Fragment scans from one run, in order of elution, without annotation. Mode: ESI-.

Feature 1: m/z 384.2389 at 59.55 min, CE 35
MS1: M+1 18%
247.2589 36
291.2633 17
304.2499 8
308.7819 15
309.3839 100
310.2630 3
322.2836 33
327.3149 7
340.3926 29
348.2303 11
366.3082 61
370.1788 5

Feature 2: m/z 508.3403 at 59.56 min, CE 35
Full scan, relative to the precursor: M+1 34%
283.2768 100
472.2100 5
490.2000 6

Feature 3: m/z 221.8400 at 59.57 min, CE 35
150.9968 7
176.9401 10
183.1956 6
193.0639 11
203.8941 100
204.9687 8
206.0560 5

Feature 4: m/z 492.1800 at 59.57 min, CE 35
205.9985 5
267.2533 11
268.1151 4
279.0577 4
285.2356 6
311.1632 6
313.2560 3
354.1811 4
357.2130 4
386.2769 3
430.3524 8
445.3373 16
446.2715 3
448.1855 35
449.2038 5
454.1924 30
455.1672 10
456.2552 100
464.2627 6
474.0683 5

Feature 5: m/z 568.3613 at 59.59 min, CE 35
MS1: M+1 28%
508.3895 100

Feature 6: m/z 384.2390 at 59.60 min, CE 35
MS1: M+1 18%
247.3085 35
291.3361 18
304.3232 7
309.2846 100
322.3838 28
327.3048 6
340.3217 21
348.3052 8
366.2894 54

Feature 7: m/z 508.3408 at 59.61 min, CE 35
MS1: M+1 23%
171.0061 5
224.0282 29
242.1493 27
311.2048 48
328.8314 5
357.1730 7
372.3234 11
418.2072 4
419.6577 5
421.3185 29
426.2352 9
432.4814 14
434.0098 12
440.1224 9
453.1233 6
455.1094 7
462.2317 12
463.1244 10
464.2061 30
466.2668 5
470.2211 21
472.1747 48
473.1201 28
478.4514 29
490.3291 100
491.3680 12
494.5156 5
499.4705 10

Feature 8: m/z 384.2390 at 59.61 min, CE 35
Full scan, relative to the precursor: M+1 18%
248.2746 16
291.2393 14
292.3612 7
304.3452 5
305.3295 11
309.2871 100
310.3631 82
322.2587 30
323.3701 29
327.2126 11
338.7878 4
340.2492 22
341.2021 20
348.2397 3
349.2010 11
350.2010 24
366.3132 45
367.2928 67
370.2129 12
371.1660 4

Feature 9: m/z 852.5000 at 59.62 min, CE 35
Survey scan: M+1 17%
297.0706 29
657.4575 40
669.9894 43
793.4753 100

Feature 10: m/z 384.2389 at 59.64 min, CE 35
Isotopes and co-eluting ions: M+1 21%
247.2361 32
248.2164 23
248.9225 4
291.3144 14
292.3165 16
309.2451 100
310.2396 91
322.3856 33
327.2373 11
329.7066 3
339.1009 8
340.3494 30
341.3542 32
349.1837 9
350.0658 23
353.3051 4
366.3134 50
367.3986 87
370.2462 15

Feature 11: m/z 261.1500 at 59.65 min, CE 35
243.1428 100

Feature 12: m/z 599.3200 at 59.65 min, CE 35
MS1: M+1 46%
222.9016 7
241.1205 8
257.2874 5
283.2936 100
315.2497 13
346.2432 7
347.1187 5
371.1603 20
374.0313 5
419.0863 24
445.3195 5
503.3077 11
509.5164 12
512.3930 12
514.4631 12
515.0956 17
520.6095 6
524.6822 8
527.9228 5
536.7560 16
539.2761 31
552.6962 30
554.1075 15
555.3810 93
561.4209 8
563.4231 5
572.2102 6
581.1502 35

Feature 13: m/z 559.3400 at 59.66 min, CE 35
457.2157 4
508.4354 46
509.5009 100
514.8773 3
541.1813 5
542.2042 3
545.5019 5

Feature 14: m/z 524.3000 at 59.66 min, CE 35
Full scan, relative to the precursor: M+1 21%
153.0467 4
379.3678 4
392.2037 4
404.3930 3
408.2652 4
437.4460 100
448.4025 12
456.4249 4
464.2655 21
468.2045 3
470.2100 4
478.3004 9
480.3496 5
486.2880 5
488.0421 23
488.9493 4
492.2562 17
506.1227 6
507.0966 4
509.4684 5

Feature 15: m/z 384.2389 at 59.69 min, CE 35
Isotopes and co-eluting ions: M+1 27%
247.1904 19
248.2923 20
291.2781 16
292.3633 9
304.3676 7
305.2072 4
309.2899 100
310.3134 47
322.2510 27
323.2800 19
325.2701 3
327.2884 4
328.3001 3
340.3077 14
341.3116 20
348.2372 10
349.1992 8
350.1623 14
366.2577 43
367.2664 44
370.2608 6

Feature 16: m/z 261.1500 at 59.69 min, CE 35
216.9562 3
243.1275 100
245.1913 3

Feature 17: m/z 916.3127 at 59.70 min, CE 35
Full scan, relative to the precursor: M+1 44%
396.2529 11
498.5143 49
581.6342 21
643.2652 28
644.5284 6
690.9249 33
704.5302 14
726.1470 20
736.4588 23
748.4793 13
807.4639 82
827.1870 7
843.7427 44
855.5553 29
856.8895 56
870.0714 66
871.1862 15
872.4242 15
897.2233 10
897.8283 100
901.8984 8

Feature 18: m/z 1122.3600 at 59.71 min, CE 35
489.4949 46
1086.1130 100
1106.3845 49

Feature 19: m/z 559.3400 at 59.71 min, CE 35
346.8866 4
405.4844 4
470.9504 3
500.9814 6
508.4002 77
509.4305 100
511.5712 4
513.3604 10
524.8531 4
533.0538 4
541.2396 9

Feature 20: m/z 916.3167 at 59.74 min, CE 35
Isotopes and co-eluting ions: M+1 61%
304.2141 13
460.5170 22
589.3094 77
600.1508 22
826.1722 9
828.2461 10
835.5995 16
842.0759 100
869.3997 21
870.4202 30
872.1669 59
879.8607 82
895.9734 23
897.7817 23
900.1800 21

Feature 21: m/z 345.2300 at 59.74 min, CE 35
247.2334 9
265.2947 7
283.1637 3
299.1298 4
301.1042 5
309.3203 23
327.2073 100
328.3496 5

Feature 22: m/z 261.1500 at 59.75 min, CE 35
243.1581 100

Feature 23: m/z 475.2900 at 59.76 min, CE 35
143.1564 13
181.0178 12
225.2419 21
253.1867 12
307.2206 11
331.3680 31
333.2360 12
344.2784 14
385.2104 72
386.1254 22
389.4666 10
399.9984 11
407.1332 15
409.4175 12
412.0636 19
413.0726 10
413.9685 21
415.2170 95
417.3503 11
429.2533 100
437.4569 47
439.2178 51
440.2841 42
443.0223 11
454.8592 11
457.1405 44
458.0834 38
460.2939 21

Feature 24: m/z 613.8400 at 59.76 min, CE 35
287.0312 6
305.1483 5
347.2611 15
417.3244 6
418.0812 8
449.3798 5
464.0521 16
479.4351 7
509.3348 100
510.2941 11
525.2695 12
526.4702 8
534.2823 10
537.1154 5
551.6713 5
553.3597 21
567.1849 14
568.7777 22
569.7482 33
570.4033 21
571.0070 8
573.2774 7
574.8243 6
578.1569 13
582.3310 15
586.3047 12
593.5566 9
595.0853 25

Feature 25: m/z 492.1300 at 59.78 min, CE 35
162.0504 6
205.8792 4
267.1641 14
285.2534 4
311.1555 7
403.3385 4
404.3352 7
430.3104 14
445.4061 14
446.4181 4
447.8198 5
448.4406 16
454.2301 44
455.1324 16
456.2639 100
462.1975 4
463.7493 7
464.4209 7
472.0204 3
473.5485 4
477.1032 4

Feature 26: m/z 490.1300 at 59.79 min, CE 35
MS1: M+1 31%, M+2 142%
446.3110 13
454.2995 100
472.4844 6

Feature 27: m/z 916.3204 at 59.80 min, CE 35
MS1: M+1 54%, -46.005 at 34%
420.5076 53
457.5422 40
491.1973 56
583.6523 35
609.1907 15
627.9998 54
641.4374 68
643.3096 23
666.4285 22
823.9667 22
826.7306 100
830.8887 25
852.8091 70
898.0922 21

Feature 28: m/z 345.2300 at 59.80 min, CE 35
247.2916 7
265.2800 14
299.1108 3
301.0863 4
309.2689 20
327.2924 100
330.1823 3

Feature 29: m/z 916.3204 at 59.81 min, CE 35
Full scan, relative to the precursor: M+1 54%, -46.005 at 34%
336.1389 25
400.2629 25
480.4664 28
499.2158 8
589.2406 31
609.4825 33
632.2248 10
741.3497 9
753.4626 24
772.5443 7
827.1607 100
834.4692 13
853.3600 13
854.7757 30
870.8735 42
887.7747 8
898.9675 22

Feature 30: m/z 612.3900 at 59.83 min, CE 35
463.1616 4
477.1909 6
508.4202 100
539.5016 3
545.8914 3
566.0810 6
566.8384 7
593.8915 9
594.5768 4

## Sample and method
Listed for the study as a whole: food metagenome, blank sample
Instrument: LTQ-FT (Thermo Fisher Scientific)
Sample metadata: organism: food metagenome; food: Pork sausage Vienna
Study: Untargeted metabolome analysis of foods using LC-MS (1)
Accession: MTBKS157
